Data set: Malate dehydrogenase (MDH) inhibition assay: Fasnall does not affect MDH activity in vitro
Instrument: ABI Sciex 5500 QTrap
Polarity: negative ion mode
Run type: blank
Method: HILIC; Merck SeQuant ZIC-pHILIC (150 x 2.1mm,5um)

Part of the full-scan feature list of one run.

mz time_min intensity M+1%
93.035 1.41 1.4e2 -
93.035 1.98 2.4e2 -
78.960 2.52 1.7e2 -
73.030 2.67 9.7e4 -
87.009 2.67 7.8e2 -
93.035 2.67 7.6e2 -
88.052 2.71 3.3e4 -
87.009 2.87 2.6e2 -
59.014 3.06 6.5e5 -
87.009 3.15 4.3e2 -
44.998 3.31 1.2e6 -
147.045 3.43 8.3e2 -
147.045 3.58 1.1e3 -
78.960 3.62 1.7e2 -
87.009 3.75 3.4e2 -
147.045 3.77 7.3e2 -
78.960 4.07 2.4e2 -
147.045 4.10 8.3e2 -
78.960 4.11 4.8e2 -
78.960 4.31 2.4e2 -
147.045 4.32 8.3e2 -
78.960 4.49 2.4e2 -
78.960 4.50 2.4e2 -
88.040 4.70 1.7e4 -
78.960 4.74 3.0e2 -
78.960 4.83 2.4e2 -
78.960 5.45 2.4e2 -
78.960 5.60 3.6e2 -
79.957 5.76 1.8e3 -
102.056 5.91 5.4e3 -
79.957 5.91 1.8e3 -
128.035 5.99 4.1e2 -
87.009 6.01 2.4e3 -
79.957 6.38 1.2e3 -
88.040 6.42 5.5e3 -
102.056 6.48 3.8e3 -
128.035 6.48 4.1e2 -
99.009 6.52 1.6e4 -
88.040 6.54 6.5e3 -
120.012 6.57 3.2e4 -
79.957 6.60 1.2e3 -
88.040 6.65 7.2e3 -
128.035 6.72 4.1e2 -
74.007 6.81 6.9e2 -
120.012 6.85 2.1e3 -
78.960 6.85 3.7e2 -
71.014 6.86 1.5e4 -
102.056 6.91 4.4e3 -
161.046 6.94 4.0e2 -
88.040 6.96 6.8e3 -
128.035 6.96 9.2e2 -
71.014 6.99 1.7e4 -
88.040 7.19 5.4e3 -
115.004 7.21 4.0e4 -
88.040 7.27 6.8e3 -
73.033 7.30 1.3e4 -
74.007 7.47 3.4e2 -
78.960 7.57 2.7e2 -
88.040 7.86 7.3e3 -
408.011 8.16 1.3e2 -
156.078 12.63 3.1e3 -
131.083 12.65 4.9e4 -
111.009 14.64 2.6e4 -
